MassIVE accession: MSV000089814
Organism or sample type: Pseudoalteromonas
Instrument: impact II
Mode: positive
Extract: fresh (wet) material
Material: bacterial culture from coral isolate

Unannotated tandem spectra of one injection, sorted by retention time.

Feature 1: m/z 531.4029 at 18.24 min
238.1420 <10>, 261.1840 <5>, 293.2090 <57>, 294.2141 <8>, 307.2244 <4>, 531.4023 <100>

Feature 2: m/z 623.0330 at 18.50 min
125.9923 <10>, 247.9349 <7>, 267.9407 <7>, 269.9380 <10>, 274.9321 <8>, 287.9473 <6>, 289.9439 <14>, 290.9262 <13>, 291.9395 <10>, 311.9496 <10>, 329.9594 <8>, 331.9535 <31>, 333.9507 <8>, 351.9611 <19>, 353.9550 <8>, 373.9658 <7>, 391.9761 <8>, 393.9703 <44>, 413.9768 <28>, 415.9743 <20>, 455.9874 <26>, 457.9835 <10>, 475.9942 <35>, 477.9898 <42>, 540.0063 <77>, 541.0115 <9>, 558.0157 <28>, 623.0328 <100>

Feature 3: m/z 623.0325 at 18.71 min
125.9913 <11>, 267.9414 <7>, 269.9376 <11>, 287.9500 <6>, 289.9432 <18>, 290.9270 <9>, 291.9384 <8>, 309.9529 <7>, 311.9476 <8>, 329.9569 <8>, 331.9537 <24>, 333.9486 <8>, 351.9599 <18>, 352.9422 <7>, 353.9561 <9>, 373.9648 <9>, 393.9705 <41>, 395.9673 <8>, 413.9773 <29>, 415.9727 <20>, 455.9884 <34>, 457.9846 <11>, 475.9940 <34>, 477.9898 <45>, 540.0055 <80>, 541.0089 <12>, 558.0159 <34>, 623.0303 <100>

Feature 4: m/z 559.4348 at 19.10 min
293.2078 <27>, 294.2119 <5>, 307.2242 <34>, 559.4328 <100>

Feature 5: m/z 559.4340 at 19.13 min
293.2097 <23>, 294.2104 <4>, 307.2237 <34>, 308.2274 <6>, 559.4324 <100>

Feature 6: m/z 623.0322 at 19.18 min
125.9911 <14>, 267.9420 <9>, 269.9383 <13>, 274.9318 <10>, 287.9466 <12>, 289.9436 <21>, 290.9272 <17>, 291.9391 <13>, 311.9474 <10>, 329.9576 <10>, 331.9535 <38>, 333.9496 <13>, 349.9644 <9>, 351.9594 <23>, 352.9451 <9>, 353.9561 <14>, 373.9644 <10>, 393.9699 <60>, 413.9772 <33>, 415.9720 <29>, 455.9872 <37>, 457.9832 <11>, 475.9937 <42>, 477.9885 <54>, 540.0055 <100>, 541.0096 <15>, 558.0168 <34>, 623.0303 <97>

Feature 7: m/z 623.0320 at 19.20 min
125.9920 <8>, 269.9379 <9>, 274.9340 <7>, 287.9478 <6>, 289.9443 <12>, 290.9279 <8>, 291.9383 <8>, 311.9481 <5>, 329.9583 <6>, 331.9548 <17>, 333.9494 <5>, 349.9650 <5>, 351.9605 <16>, 352.9449 <5>, 353.9571 <7>, 373.9640 <5>, 393.9696 <30>, 395.9669 <5>, 413.9773 <18>, 415.9735 <15>, 455.9882 <25>, 457.9813 <5>, 475.9944 <26>, 477.9898 <33>, 540.0068 <64>, 541.0135 <7>, 558.0167 <22>, 623.0319 <100>

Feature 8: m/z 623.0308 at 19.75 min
125.9918 <8>, 269.9365 <13>, 274.9325 <7>, 287.9492 <8>, 289.9432 <17>, 290.9280 <12>, 291.9379 <11>, 309.9519 <8>, 311.9484 <7>, 329.9590 <8>, 331.9540 <26>, 333.9506 <10>, 351.9602 <19>, 353.9562 <9>, 373.9650 <7>, 391.9749 <7>, 393.9717 <45>, 395.9683 <8>, 413.9775 <28>, 415.9736 <22>, 455.9884 <28>, 457.9834 <10>, 475.9941 <32>, 477.9906 <44>, 540.0071 <86>, 541.0106 <9>, 558.0175 <28>, 623.0329 <100>

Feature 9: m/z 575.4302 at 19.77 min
307.1877 <5>, 321.2032 <23>, 575.4269 <100>

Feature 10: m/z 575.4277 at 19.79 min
307.1877 <3>, 321.2033 <24>, 322.2066 <5>, 323.2198 <4>, 575.4275 <100>

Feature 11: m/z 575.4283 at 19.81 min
307.1889 <4>, 321.2043 <35>, 322.2055 <6>, 323.2185 <3>, 575.4269 <100>

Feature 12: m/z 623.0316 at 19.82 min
125.9912 <9>, 269.9368 <13>, 287.9471 <6>, 289.9420 <18>, 290.9282 <8>, 291.9388 <10>, 292.9229 <5>, 309.9528 <7>, 311.9496 <8>, 329.9590 <6>, 331.9540 <18>, 333.9492 <7>, 351.9608 <16>, 371.9677 <6>, 373.9636 <7>, 391.9753 <7>, 393.9702 <32>, 395.9649 <9>, 413.9770 <24>, 415.9731 <20>, 455.9875 <23>, 457.9826 <10>, 475.9942 <27>, 477.9883 <40>, 540.0065 <72>, 541.0057 <10>, 558.0154 <28>, 623.0299 <100>
